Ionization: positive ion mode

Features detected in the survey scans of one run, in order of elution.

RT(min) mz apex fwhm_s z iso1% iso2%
11.18 111.524 2.2e1 11 - - -
11.19 159.968 1.3e1 8 - - -
11.20 141.966 3.4e1 3 - - -
11.20 527.239 9.1e0 8 - - -
11.20 156.996 8.2e0 3 - - -
11.20 201.022 7.1e0 3 - - -
11.20 121.108 2.0e0 4 - - -
11.20 143.968 2.1e1 8 - - -
11.20 101.509 7.1e0 3 - - -
11.20 186.000 4.1e0 4 - - -
11.21 100.514 2.5e1 3 - - -
11.21 452.256 1.0e1 5 - - -
11.21 281.087 4.1e0 5 - - -
11.22 112.519 1.4e1 15 - - -
11.22 130.007 7.1e0 8 - - -
11.22 102.515 3.0e0 5 - - -
11.23 113.015 1.3e1 4 - - -
11.24 636.218 7.1e0 3 - - -
11.24 581.297 6.1e0 5 - - -
11.24 617.221 3.0e0 5 - - -
11.24 502.329 2.0e0 5 - - -
11.25 334.260 1.9e1 8 - - -
11.25 101.070 5.4e0 3 - - -
11.26 353.276 3.1e1 14 - - -
11.26 497.319 1.2e1 4 - - -
11.26 102.128 5.1e0 7 - - -
11.26 288.125 2.0e0 4 - - -
11.26 165.997 9.8e0 4 - - -
11.27 523.304 1.7e1 6 - - -
11.27 580.298 1.7e1 7 - - -
11.27 159.968 1.3e1 8 - - -
11.27 117.966 8.1e0 7 - - -
11.27 124.959 5.1e0 3 - - -
11.27 289.634 3.0e0 6 - - -
11.28 100.014 1.1e1 3 - - -
11.28 258.902 1.0e1 4 - - -
11.28 790.093 2.0e0 4 - - -
11.29 110.020 3.1e1 24 - - -
11.29 109.525 3.1e0 3 - - -
11.30 307.040 2.0e0 4 - - -
